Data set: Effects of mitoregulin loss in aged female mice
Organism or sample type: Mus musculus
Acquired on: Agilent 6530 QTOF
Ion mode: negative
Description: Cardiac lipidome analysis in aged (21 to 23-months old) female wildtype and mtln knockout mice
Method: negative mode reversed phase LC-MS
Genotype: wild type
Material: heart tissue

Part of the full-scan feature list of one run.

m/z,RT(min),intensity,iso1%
197.8,0.72,5.5e3,-
195.8,0.72,4.2e3,-
199.8,0.72,2.2e3,-
160.8,0.72,1.1e3,-
162.8,0.72,9.9e2,-
371.0,0.74,6.9e2,-
357.1,0.76,2.4e3,-
302.1,0.76,2.1e3,-
228.1,0.76,1.9e3,-
279.0,0.76,1.8e3,-
215.0,0.76,9.9e2,-
368.1,0.76,8.9e2,-
304.1,0.76,8.1e2,-
256.0,0.76,5.6e2,-
113.0,0.77,2.0e4,2
380.1,0.77,2.4e3,-
243.1,0.77,1.1e3,-
391.1,0.77,6.5e2,-
124.0,0.78,3.2e4,3
145.1,0.78,5.4e3,10
211.0,0.78,4.0e3,10
293.0,0.78,6.5e2,-
130.1,0.80,8.2e3,-
198.0,0.80,1.8e3,-
269.1,0.80,1.1e3,-
218.1,0.80,1.0e3,-
192.0,0.80,8.6e2,-
267.1,0.80,7.2e2,-
277.1,0.80,6.6e2,-
206.1,0.80,6.5e2,-
208.0,0.80,6.2e2,-
118.1,0.80,6.1e2,-
356.1,0.81,4.3e3,18
312.1,0.81,4.3e3,15
129.0,0.81,1.8e3,-
214.0,0.81,1.1e3,-
342.1,0.81,8.6e2,-
266.1,0.81,8.0e2,-
134.0,0.82,2.1e3,-
213.0,0.82,1.0e3,-
201.0,0.82,9.9e2,-
205.0,0.82,7.4e2,-
263.0,0.82,5.5e2,-
346.2,0.83,3.1e3,23
169.0,0.83,2.0e3,-
1095.7,0.83,6.2e2,80
179.0,0.84,1.2e3,-
956.6,0.84,6.2e2,61
387.2,0.85,7.5e2,-
187.0,0.85,5.5e2,-
131.1,0.87,1.1e3,-
343.1,0.88,1.3e3,23
325.1,0.89,1.4e3,29
179.1,0.90,9.5e2,-
163.0,0.91,2.3e3,-
203.1,1.03,7.0e3,15
162.0,1.04,5.4e2,-
379.1,1.11,1.3e3,-
173.1,1.13,6.1e2,-
297.1,1.14,5.5e3,23
339.1,1.14,2.4e3,25
351.1,1.14,9.7e2,-
242.2,1.15,1.2e4,15
270.2,1.15,1.3e3,-
295.1,1.15,6.5e2,-
469.4,1.17,7.4e2,33
261.1,1.17,6.7e2,-
309.2,1.19,1.8e3,27
294.2,1.20,7.9e2,-
187.1,1.20,7.0e2,-
513.2,1.20,5.8e2,-
449.2,1.21,8.8e3,24
451.2,1.21,2.9e3,27
503.2,1.21,6.4e2,-
459.2,1.22,4.0e4,22
126.0,1.22,5.5e2,-
265.1,1.23,2.7e3,14
377.3,1.23,6.4e2,-
293.2,1.25,4.1e3,-
365.1,1.25,2.1e3,-
475.2,1.25,1.6e3,26
513.2,1.25,6.3e2,-
461.2,1.26,1.7e3,24
431.2,1.28,7.6e2,-
349.2,1.40,7.2e2,-
467.3,1.43,6.4e2,-
293.1,1.45,4.3e3,22
239.2,1.46,6.1e2,-
311.2,1.47,2.8e3,22
549.3,1.51,1.2e3,34
315.3,1.52,6.4e2,-
126.9,1.65,1.0e4,-
481.4,1.65,2.2e3,-
501.1,1.65,1.1e3,32
498.4,1.67,1.3e3,33
471.3,1.68,7.9e2,37
482.4,1.70,7.3e2,-
563.3,1.71,9.5e3,27
325.2,1.75,1.0e3,-
303.2,1.75,1.0e3,-
